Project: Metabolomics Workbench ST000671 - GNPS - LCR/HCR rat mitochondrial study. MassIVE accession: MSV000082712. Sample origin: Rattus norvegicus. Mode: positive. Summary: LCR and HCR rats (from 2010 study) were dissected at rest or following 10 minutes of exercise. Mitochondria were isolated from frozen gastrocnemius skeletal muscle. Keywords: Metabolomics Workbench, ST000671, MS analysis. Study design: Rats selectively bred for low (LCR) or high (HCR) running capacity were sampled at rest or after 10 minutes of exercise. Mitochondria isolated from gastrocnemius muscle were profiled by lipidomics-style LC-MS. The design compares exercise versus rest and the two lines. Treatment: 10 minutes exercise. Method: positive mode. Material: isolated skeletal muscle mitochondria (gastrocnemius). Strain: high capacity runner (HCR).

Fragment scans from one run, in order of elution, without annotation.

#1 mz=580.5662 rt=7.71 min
Mass, RelativeIntensity
580.5602, 507
562.5975, 62
562.5502, 1000
282.2763, 103
264.2659, 502
252.2721, 42

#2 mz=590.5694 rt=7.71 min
Mass, RelativeIntensity
590.5676, 1000
573.3903, 56
573.3632, 32
461.3632, 171
461.2343, 29
328.3211, 37
323.2995, 76
310.3057, 70
195.1216, 342
133.0828, 50

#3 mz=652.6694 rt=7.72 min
Mass, RelativeIntensity
652.6651, 1000
565.5698, 257
535.5153, 71
297.2856, 53
283.2672, 104
262.1141, 75
89.0619, 58
88.1120, 157

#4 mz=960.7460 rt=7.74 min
Mass, RelativeIntensity
960.7474, 403
942.7262, 102
618.6119, 42
600.5945, 25
429.3710, 1000
165.0901, 23

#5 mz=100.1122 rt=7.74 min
Mass, RelativeIntensity
100.1148, 858
83.0885, 784
55.0570, 1000
53.0429, 39

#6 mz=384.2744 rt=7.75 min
Mass, RelativeIntensity
384.2693, 1000
297.2336, 502
255.1207, 271
227.1216, 439
209.1154, 70
57.0711, 37

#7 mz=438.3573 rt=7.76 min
Mass, RelativeIntensity
438.3568, 1000
100.1157, 374
83.0846, 38

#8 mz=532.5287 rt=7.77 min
Mass, RelativeIntensity
515.4193, 146
515.3601, 1000
403.2340, 296
329.2169, 76
321.2420, 80
277.2173, 124
233.1859, 101
165.0913, 72
133.0863, 133
89.0600, 78

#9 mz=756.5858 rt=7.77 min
Mass, RelativeIntensity
756.5837, 1000
615.5687, 75
418.3050, 108
393.3384, 50
392.2928, 72
390.2797, 124
367.3244, 66
365.3117, 72
339.2929, 113
337.2746, 80

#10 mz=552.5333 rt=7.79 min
Mass, RelativeIntensity
552.5301, 1000
534.5234, 275
282.2874, 105
265.2521, 34
264.2689, 655

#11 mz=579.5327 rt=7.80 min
Mass, RelativeIntensity
579.5327, 1000
562.4058, 259

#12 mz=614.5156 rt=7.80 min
Mass, RelativeIntensity
614.5234, 1000
597.4637, 131
579.5449, 324
579.5192, 130
563.3267, 170
341.3060, 199
314.2672, 223
281.0119, 90
266.9882, 29
100.1159, 188

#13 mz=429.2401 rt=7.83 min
Mass, RelativeIntensity
429.2339, 1000
420.7848, 371
177.0958, 161
165.0926, 648
163.1113, 231

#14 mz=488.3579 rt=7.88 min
Mass, RelativeIntensity
488.3568, 1000
471.3255, 600
427.2933, 35
359.2101, 255
321.2446, 15
277.2105, 42
147.0728, 20
121.0735, 28
121.0630, 14
77.0427, 22

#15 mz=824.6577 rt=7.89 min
Mass, RelativeIntensity
824.6517, 1000
807.6095, 44
768.5519, 19
765.5189, 56
683.5901, 79
641.5309, 23
627.5444, 11
184.0734, 60

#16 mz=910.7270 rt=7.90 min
Mass, RelativeIntensity
910.7350, 1000
811.5129, 11
811.4700, 144
793.5922, 44
197.0777, 42
100.1107, 93

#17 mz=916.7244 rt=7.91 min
Mass, RelativeIntensity
916.7152, 73
899.6929, 57
856.5712, 294
851.5157, 84
834.5745, 83
821.4776, 82
429.3716, 1000
165.0903, 37
133.0877, 33

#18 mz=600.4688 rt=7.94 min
Mass, RelativeIntensity
600.4628, 1000
415.2528, 111
313.2677, 24
133.0784, 110

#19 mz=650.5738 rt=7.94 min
Mass, RelativeIntensity
615.5385, 1000
337.2652, 148
184.0776, 328

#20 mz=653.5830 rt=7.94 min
Mass, RelativeIntensity
653.5748, 1000
355.2823, 29
135.1182, 18
59.0632, 151

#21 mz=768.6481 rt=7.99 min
Mass, RelativeIntensity
768.6435, 760
725.5007, 26
709.5126, 26
708.4960, 35
653.5488, 88
627.5334, 1000
579.5297, 139
341.3084, 107
184.0713, 39
100.1125, 92

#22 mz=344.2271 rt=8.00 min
Mass, RelativeIntensity
344.2241, 245
327.2061, 128
327.0753, 1000
327.0099, 893
251.0508, 84
251.0023, 413
215.0206, 26
174.9925, 347
98.9851, 284
80.9788, 32

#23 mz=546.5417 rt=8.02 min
Mass, RelativeIntensity
546.5347, 1000
529.4825, 44
529.3438, 131
417.2145, 39
359.1927, 108
323.2900, 34
151.0957, 262
89.0622, 72
57.0745, 14

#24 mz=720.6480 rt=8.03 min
Mass, RelativeIntensity
720.6492, 1000
718.3572, 47
703.5093, 21
660.4930, 44
605.5750, 67
579.5370, 417
322.2249, 24
321.2104, 46
184.0714, 19
100.1137, 255

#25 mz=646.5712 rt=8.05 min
Mass, RelativeIntensity
629.5756, 130
629.5571, 150
628.6521, 59
628.5992, 1000
628.5460, 73
610.5922, 101
287.2326, 129
280.2655, 69
264.2673, 164
262.2528, 131

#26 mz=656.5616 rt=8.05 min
Mass, RelativeIntensity
639.3937, 179
621.4237, 352
591.3868, 110
591.3568, 172
549.2962, 166
549.2747, 110
385.2717, 1000
309.0560, 124
309.0407, 402
303.1561, 41

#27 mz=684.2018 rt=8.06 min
Mass, RelativeIntensity
684.1980, 1000
489.0402, 18
429.0888, 268
400.9851, 38
355.0660, 127
341.0183, 146
281.0471, 28
267.0008, 34
221.0863, 54
207.0312, 38

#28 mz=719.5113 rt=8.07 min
Mass, RelativeIntensity
719.5053, 1000
659.4904, 673
620.5954, 94
602.6038, 225
602.5668, 341
377.2392, 110
321.2040, 402
319.1922, 243
262.2529, 92
184.0708, 189

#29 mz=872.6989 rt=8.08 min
Mass, RelativeIntensity
872.7010, 319
812.5607, 83
753.5320, 48
731.5922, 47
725.4686, 47
687.6565, 34
687.6155, 165
429.3727, 1000
184.0710, 36
165.0889, 34

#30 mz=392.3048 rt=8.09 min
Mass, RelativeIntensity
314.9240, 47
296.9233, 48
280.1640, 70
279.1573, 58
271.9396, 65
168.0419, 62
167.0346, 150
150.0270, 539
149.0233, 1000
71.0898, 50

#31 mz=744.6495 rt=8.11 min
Mass, RelativeIntensity
744.6487, 131
709.5982, 28
643.5430, 27
629.5515, 80
629.5362, 40
603.5736, 39
603.5363, 1000
430.3279, 22
428.3093, 83
184.0757, 124

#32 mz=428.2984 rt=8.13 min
Mass, RelativeIntensity
428.3039, 1000
121.0627, 39
102.1310, 181
102.1250, 263
100.1088, 269
88.1118, 353

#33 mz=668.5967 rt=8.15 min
Mass, RelativeIntensity
668.6037, 1000
650.6302, 65
649.6403, 79
312.3008, 36
311.2939, 36

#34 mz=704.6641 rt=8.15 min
Mass, RelativeIntensity
313.2730, 1000

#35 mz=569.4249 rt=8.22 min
Mass, RelativeIntensity
569.4240, 1000
509.2271, 238

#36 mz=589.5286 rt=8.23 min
Mass, RelativeIntensity
572.4195, 734
209.1224, 122
59.0623, 1000

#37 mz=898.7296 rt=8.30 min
Mass, RelativeIntensity
898.7226, 1000
881.5438, 15
838.6860, 88
837.6693, 11
811.6039, 52
810.5873, 16
779.6072, 11
651.5333, 156
429.3727, 210
88.1131, 78

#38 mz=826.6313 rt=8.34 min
Mass, RelativeIntensity
826.6277, 1000
815.7015, 113
815.6823, 30
809.6059, 353
791.5910, 80
778.6048, 49
627.5438, 26
559.4905, 20
197.0793, 112
184.0766, 32

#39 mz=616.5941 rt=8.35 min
Mass, RelativeIntensity
599.5565, 52
581.5386, 1000
580.5336, 81
343.3143, 205
342.3052, 310
341.3046, 97
315.2823, 172
314.2768, 330
313.2696, 138
262.2474, 39

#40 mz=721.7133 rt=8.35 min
Mass, RelativeIntensity
721.7136, 434
704.4759, 139
661.5066, 164
632.3914, 146
622.6163, 502
606.5458, 148
604.6051, 911
580.5442, 1000
451.2160, 312
264.2675, 217

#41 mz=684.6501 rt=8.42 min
Mass, RelativeIntensity
684.6404, 1000
666.6274, 433
648.6432, 26
580.5618, 37
580.5378, 61
385.2626, 100
383.3093, 20
282.2855, 34
88.1117, 60
59.0640, 23

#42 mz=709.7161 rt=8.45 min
Mass, RelativeIntensity
709.7162, 1000
692.4597, 585
622.6126, 96
604.5989, 157
278.2206, 70
264.2681, 79
233.1896, 59
177.1141, 82
133.0854, 62
88.1133, 237

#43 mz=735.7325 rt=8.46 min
Mass, RelativeIntensity
735.7312, 1000
733.4061, 9
648.6259, 76
630.6172, 195
612.6107, 21
600.6121, 11
282.2826, 12
264.2696, 49
184.0747, 38
88.1136, 243

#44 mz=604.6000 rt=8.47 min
Mass, RelativeIntensity
604.5977, 1000
586.5955, 36
447.2647, 32
321.2480, 40
282.2895, 75
264.2698, 356
252.2645, 83
250.2547, 35
233.1917, 68
121.0650, 33

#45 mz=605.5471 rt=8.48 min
Mass, RelativeIntensity
605.5517, 1000
437.1263, 33
399.2448, 16
343.0850, 29
335.1789, 65
297.1190, 20
279.1130, 126
271.1873, 26
223.0559, 50
159.0795, 25

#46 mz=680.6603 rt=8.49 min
Mass, RelativeIntensity
680.6624, 108
663.4483, 1000
607.3853, 308
575.5071, 489
551.3322, 166
495.2620, 127
407.3150, 500
383.3145, 302
381.3002, 62
263.2379, 49

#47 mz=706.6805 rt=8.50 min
Mass, RelativeIntensity
706.6776, 1000
689.5527, 20
689.4637, 20
630.6273, 26
629.5283, 19
601.5260, 19
409.3339, 29
407.3169, 26
184.0731, 72
59.0623, 79

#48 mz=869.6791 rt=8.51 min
Mass, RelativeIntensity
869.6704, 1000
811.6323, 19
811.6027, 52
809.4785, 39
793.5965, 28
784.5771, 60
782.5621, 660
579.5213, 37
184.0755, 123
59.0594, 21

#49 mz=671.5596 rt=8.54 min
Mass, RelativeIntensity
671.5539, 1000
669.4221, 12

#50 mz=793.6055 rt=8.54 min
Mass, RelativeIntensity
729.5696, 20
652.5370, 1000
651.5399, 31
651.5208, 53
608.5868, 40
494.3777, 44
355.2184, 24
197.0796, 38
184.0730, 54

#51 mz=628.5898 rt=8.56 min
Mass, RelativeIntensity
628.5936, 473
593.5501, 1000
467.4082, 120
411.3498, 153
383.3117, 174
355.3215, 418
341.3123, 201
327.2831, 120
313.2689, 385
237.1317, 120

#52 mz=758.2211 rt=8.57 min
Mass, RelativeIntensity
758.2173, 1000
503.1056, 103
429.0850, 63
415.0361, 46
355.0699, 39
341.0168, 68
326.9676, 15
281.0503, 148
221.0853, 27
147.0641, 16

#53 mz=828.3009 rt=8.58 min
Mass, RelativeIntensity
828.3112, 434
810.6929, 149
769.4807, 1000
687.6136, 447
623.5130, 327
604.5331, 129
351.1316, 147
243.0759, 163
184.0748, 222
88.1134, 283

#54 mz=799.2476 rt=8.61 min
Mass, RelativeIntensity
799.2585, 1000
624.5130, 505
392.2856, 133
391.2817, 966
59.0624, 466

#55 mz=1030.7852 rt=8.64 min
Mass, RelativeIntensity
1030.7749, 1000
1013.6259, 26
965.6124, 38
935.5567, 58
748.5014, 17
652.5412, 30
651.5302, 244
628.5298, 15
402.2327, 22
282.2820, 21

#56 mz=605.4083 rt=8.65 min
Mass, RelativeIntensity
605.4083, 1000
399.2466, 6
385.2397, 19
361.1988, 18
335.1765, 54
279.1192, 79
271.2113, 16
197.1308, 18
147.1162, 12

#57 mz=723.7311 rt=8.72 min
Mass, RelativeIntensity
723.7316, 1000
706.5065, 294
706.4488, 62
663.4785, 60
618.6234, 183
608.5637, 451
607.3943, 126
603.5250, 57
551.3297, 73
88.1143, 211

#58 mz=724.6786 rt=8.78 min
Mass, RelativeIntensity
724.6839, 1000
707.5041, 112
707.4716, 10
707.4471, 15
706.6392, 15
664.4324, 72
609.5733, 43
309.1912, 14
100.1128, 274
83.0872, 25

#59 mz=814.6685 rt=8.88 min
Mass, RelativeIntensity
814.6612, 1000
796.5215, 13
771.4946, 22
763.5325, 44
763.5137, 13
747.4974, 26
629.5416, 15
184.0733, 186
88.1127, 54
88.0774, 23

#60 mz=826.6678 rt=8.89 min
Mass, RelativeIntensity
826.6691, 1000
791.5659, 6
663.6540, 6
663.6085, 17
627.5469, 11
552.4094, 7
417.2823, 6
226.1094, 7
184.0752, 9
100.1123, 118
